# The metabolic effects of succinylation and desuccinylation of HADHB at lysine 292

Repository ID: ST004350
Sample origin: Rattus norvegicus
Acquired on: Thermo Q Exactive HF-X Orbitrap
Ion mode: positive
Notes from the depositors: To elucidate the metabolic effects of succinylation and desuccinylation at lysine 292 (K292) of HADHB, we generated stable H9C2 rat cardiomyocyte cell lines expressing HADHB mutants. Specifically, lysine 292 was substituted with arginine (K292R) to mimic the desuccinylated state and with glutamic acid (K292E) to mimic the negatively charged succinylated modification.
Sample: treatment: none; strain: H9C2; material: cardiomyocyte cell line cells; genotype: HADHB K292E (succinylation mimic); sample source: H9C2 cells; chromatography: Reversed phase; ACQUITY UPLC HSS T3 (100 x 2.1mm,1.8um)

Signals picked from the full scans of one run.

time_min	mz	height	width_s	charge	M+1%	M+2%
6.16	454.292	6.4e5	4	-	-	-
6.17	475.238	5.1e6	4	-	-	-
6.17	369.352	3.2e6	47	1	31	-
6.17	254.211	2.3e6	6	-	-	-
6.17	466.292	1.6e6	7	-	-	-
6.17	177.055	1.5e6	4	-	-	-
6.17	195.122	1.2e6	14	-	-	-
6.17	131.118	1.1e6	11	-	-	-
6.17	627.538	9.0e5	5	-	-	-
6.17	153.077	8.5e5	10	-	-	-
6.19	448.232	6.8e6	4	1	29	-
6.19	770.572	1.8e6	13	-	-	-
6.19	315.143	1.6e6	4	-	-	-
6.19	583.325	1.3e6	19	-	-	-
6.19	152.016	8.6e5	10	-	-	-
6.19	96.045	7.2e5	14	-	-	-
6.20	754.534	1.6e6	11	-	-	-
6.20	207.174	9.9e5	14	-	-	-
6.20	728.560	9.5e5	10	-	-	-
6.20	536.165	8.4e5	9	-	-	-
6.20	223.077	7.1e5	4	-	-	-
6.21	270.207	7.9e6	4	-	-	-
6.21	346.332	5.5e6	7	1	23	-
6.21	275.162	4.6e6	4	-	-	-
6.21	217.159	3.8e6	6	-	-	-
6.21	121.101	3.3e6	29	-	-	-
6.21	113.060	3.1e6	5	-	-	-
6.21	275.186	2.1e6	5	-	-	-
6.21	460.270	1.7e6	5	-	-	-
6.21	730.591	1.5e6	4	-	-	-
6.21	437.194	1.4e6	6	-	-	-
6.21	165.128	1.0e6	6	-	-	-
6.21	405.368	1.0e6	16	-	-	-
6.21	199.148	9.4e5	7	-	-	-
6.21	121.029	7.8e5	10	-	-	-
6.21	127.076	6.8e5	7	-	-	-
6.21	175.112	6.8e5	5	-	-	-
6.21	88.113	6.3e5	4	-	-	-
6.22	286.311	3.4e6	9	-	-	-
6.22	372.243	2.9e6	6	-	-	-
